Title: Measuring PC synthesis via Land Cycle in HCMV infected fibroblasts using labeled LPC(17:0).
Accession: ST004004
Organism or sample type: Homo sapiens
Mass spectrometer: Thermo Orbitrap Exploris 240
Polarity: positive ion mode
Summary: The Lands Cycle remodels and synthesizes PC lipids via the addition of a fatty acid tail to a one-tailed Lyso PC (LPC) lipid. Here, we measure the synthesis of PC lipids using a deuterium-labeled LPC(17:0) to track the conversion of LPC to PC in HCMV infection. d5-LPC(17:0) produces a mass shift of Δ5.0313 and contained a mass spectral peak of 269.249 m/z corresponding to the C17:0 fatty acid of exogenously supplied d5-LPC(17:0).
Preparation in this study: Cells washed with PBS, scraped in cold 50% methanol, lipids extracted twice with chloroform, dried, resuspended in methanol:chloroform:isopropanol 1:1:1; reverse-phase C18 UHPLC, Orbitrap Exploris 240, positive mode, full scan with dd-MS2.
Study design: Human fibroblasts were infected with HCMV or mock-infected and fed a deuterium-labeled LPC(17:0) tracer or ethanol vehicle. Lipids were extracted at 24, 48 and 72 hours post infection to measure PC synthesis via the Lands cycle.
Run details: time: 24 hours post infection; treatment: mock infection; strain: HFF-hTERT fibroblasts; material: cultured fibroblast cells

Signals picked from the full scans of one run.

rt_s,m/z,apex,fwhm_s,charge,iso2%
293,447.3467,6.3e4,10,-,-
293,531.2718,6.1e4,13,-,-
293,638.4021,5.9e4,9,-,-
293,660.4889,5.8e4,64,-,-
294,605.3557,3.6e5,10,1,-
294,541.3830,1.6e5,12,-,-
294,622.4075,1.6e5,25,1,-
294,621.3207,1.4e5,8,-,-
294,698.4597,1.4e5,7,-,-
294,595.3271,1.4e5,7,-,-
294,491.2939,1.0e5,7,-,-
294,540.3868,8.3e4,7,-,-
294,716.5510,7.9e4,12,-,-
294,614.4833,7.7e4,17,-,-
294,237.2212,7.7e4,12,-,-
294,616.5414,7.3e4,14,-,-
294,661.4912,7.2e4,12,-,-
294,624.3852,6.9e4,6,-,-
294,651.3781,6.6e4,11,-,-
294,735.3134,6.4e4,8,-,-
294,325.1586,5.7e4,13,-,-
294,497.3670,5.6e4,11,-,-
294,597.3240,5.6e4,9,-,-
295,497.3760,2.3e5,11,-,-
295,390.3132,1.6e5,7,-,-
295,526.4310,8.8e4,35,-,-
295,555.3988,8.7e4,7,-,-
295,482.4049,7.7e4,36,-,-
295,627.4387,7.1e4,8,-,-
295,396.3318,6.2e4,10,-,-
295,268.2634,5.3e4,7,-,-
295,550.2174,4.6e4,16,-,-
295,536.3622,1.5e5,12,-,-
295,498.3794,1.3e5,9,-,-
295,663.4420,1.1e5,11,-,-
295,660.4228,9.7e4,11,-,-
295,425.1741,7.6e4,13,-,-
295,672.5249,6.3e4,13,-,-
295,228.9658,5.9e4,13,-,-
295,605.3445,5.7e4,10,-,-
295,483.3638,5.7e4,11,-,-
295,219.2107,5.6e4,20,-,-
295,517.4033,5.5e4,5,-,-
295,741.3300,5.4e4,7,-,-
295,540.3767,4.9e4,5,-,-
296,553.3423,1.0e5,11,-,-
296,283.2630,9.1e4,20,-,-
296,612.5191,5.6e4,13,-,-
297,658.5094,6.4e4,7,-,-
297,236.1726,4.7e4,8,-,-
298,482.3604,1.7e5,12,-,-
298,480.3448,8.3e4,9,-,-
298,513.4147,6.6e4,10,-,-
298,271.2055,6.2e4,12,-,-
299,287.2368,1.3e5,7,-,-
299,724.4752,1.3e5,7,-,-
299,570.4572,8.9e4,41,-,-
299,625.2358,7.8e4,18,-,-
299,600.3422,6.9e4,9,-,-
299,615.5382,3.0e5,13,-,-
299,305.2474,2.8e5,9,-,-
299,259.2418,2.1e5,9,1,-
299,428.3733,1.3e5,11,-,-
299,699.4624,6.3e4,7,-,-
299,295.1902,5.5e4,11,-,-
299,427.3029,5.3e4,7,-,-
300,511.5196,3.1e5,8,1,-
300,700.4577,1.4e5,7,1,-
300,500.3943,1.4e5,23,-,-
300,540.4469,1.3e5,9,1,-
300,600.5194,1.3e5,14,1,-
300,551.3708,1.0e5,15,-,-
300,341.2685,9.3e4,16,-,-
300,758.5554,8.9e4,6,1,-
300,584.4729,8.7e4,11,-,-
300,700.2514,6.9e4,16,-,-
300,623.4523,5.8e4,6,-,-
301,532.3383,3.8e5,16,1,-
301,258.2701,2.6e5,12,-,-
301,391.3208,1.5e5,8,1,-
301,576.3033,1.4e5,7,-,-
301,464.3133,8.1e4,12,-,-
301,497.2788,6.9e4,12,-,-
301,492.3236,6.0e4,16,-,-
302,539.5508,1.5e5,9,1,-
302,475.2968,1.2e5,16,-,-
302,374.3628,1.1e5,12,-,-
302,679.4173,1.0e5,5,1,-
302,324.3260,5.5e4,8,-,-
303,654.3315,5.9e5,6,1,9
303,659.2869,8.4e4,6,1,-
303,509.3794,6.7e4,11,-,-
304,554.3213,2.0e5,7,1,-
304,286.3014,1.4e5,25,-,-
304,574.3864,1.2e5,11,1,-
304,572.4883,1.1e5,7,-,-
304,724.4095,8.4e4,6,-,-
304,738.4251,2.8e5,6,1,14
304,354.3366,2.5e5,7,1,-
304,496.4207,9.5e4,14,1,-
304,326.3052,9.0e4,6,-,-
304,694.4646,7.5e4,8,1,-
304,438.3788,5.3e4,17,-,-
305,508.3760,1.9e5,10,-,-
305,376.3185,1.2e5,7,-,-
305,508.3396,1.1e5,8,1,-
305,455.4570,8.9e4,6,-,-
305,712.4753,8.8e4,5,-,-
305,530.3216,7.5e4,9,-,-
305,774.5928,6.5e4,7,1,-
306,482.3240,4.2e5,8,1,-
306,336.3260,2.4e5,7,1,-
306,452.3944,6.9e4,13,-,-
306,367.3207,6.5e4,7,-,-
307,504.3060,2.6e5,7,1,-
307,526.2878,1.3e5,7,1,-
307,730.5667,6.8e4,7,-,-
307,623.4110,4.7e4,13,-,-
308,664.4545,3.0e5,12,1,11
308,423.2696,7.0e4,7,-,-
308,397.2729,5.4e4,7,-,-
308,337.2712,5.2e4,7,-,-
309,379.2626,1.9e5,7,1,-
309,401.2446,1.5e5,7,1,-
309,239.2369,8.9e4,7,-,-
309,357.2807,7.6e4,7,-,-
309,560.3346,6.2e4,7,-,-
309,378.2663,5.2e4,7,-,-
309,476.3111,5.0e4,7,-,-
309,529.4023,4.3e5,10,1,-
309,374.3072,2.2e5,7,1,-
309,669.4858,2.2e5,12,1,-
309,257.2474,1.2e5,7,-,-
309,454.3293,9.0e4,7,-,-
309,686.5407,7.2e4,5,1,-
309,369.2400,7.1e4,7,-,-
309,551.3904,6.2e4,7,-,-
310,546.3529,1.4e5,8,1,-
310,373.3107,6.3e4,7,-,-
310,752.5064,4.8e4,8,-,-
311,304.2610,1.5e5,7,-,-
311,265.2526,1.0e5,7,-,-
311,273.0910,8.9e4,14,-,-
311,642.5147,7.9e4,5,1,-
311,247.2420,5.3e4,7,-,-
311,506.3602,5.2e4,10,-,-
311,400.2482,5.0e4,7,-,-
311,240.2685,4.9e4,7,-,-
311,683.5427,4.8e4,5,-,-
312,680.4492,1.1e5,8,1,-
313,496.3762,1.5e5,10,-,-
313,598.4888,9.2e4,5,1,-
313,702.4698,6.9e4,9,-,-
314,550.3866,1.8e5,16,-,-
314,343.1692,8.4e4,11,1,-
315,622.5149,7.4e4,23,-,-
315,708.4807,5.3e4,10,1,-
315,314.3052,5.3e4,13,-,-
316,704.4856,2.1e5,12,1,-
316,374.2901,1.8e5,6,1,-
316,554.4624,7.5e4,6,-,-
317,299.0616,6.1e4,36,-,-
317,281.0510,4.7e4,22,-,-
317,703.5377,4.7e4,11,-,-
318,223.0636,5.0e4,33,-,-
318,693.4863,4.5e4,13,-,-
318,270.2790,1.6e5,12,1,-
318,706.4647,1.2e5,7,1,-
319,413.3237,5.9e5,5,1,-
319,391.3419,2.6e5,7,1,-
319,510.4364,6.4e4,5,-,-
319,408.3683,6.1e4,7,-,-
320,439.3204,6.8e4,7,1,-
320,466.3291,6.5e4,9,-,-
321,678.4699,2.7e5,11,1,9
321,696.4806,2.0e5,6,1,-
321,258.2701,1.2e5,14,-,-
322,570.3998,1.5e5,5,1,-
322,575.3552,6.7e4,5,-,-
323,408.3084,2.4e5,5,1,-
323,473.4312,1.8e5,5,1,-
323,628.1946,7.7e4,6,1,-
323,380.3523,6.8e4,47,-,-
323,606.4680,6.8e4,6,2,-
323,674.4836,6.3e4,4,-,-
323,637.4681,6.0e4,6,2,-
323,327.2892,5.7e4,11,-,-
323,659.4812,5.6e4,9,2,-
323,466.4102,5.1e4,4,-,-
323,445.3999,1.1e5,5,-,-
323,228.1958,8.0e4,6,-,-
323,430.3639,7.9e4,5,-,-
323,242.2115,7.8e4,5,-,-
323,210.1852,7.2e4,5,-,-
323,459.4154,5.1e4,7,-,-
324,543.4180,5.8e5,8,1,7
324,367.2816,8.4e4,6,-,-
324,593.4418,6.5e4,8,2,-
324,420.3449,6.4e4,45,-,-
324,615.4550,5.6e4,7,-,-
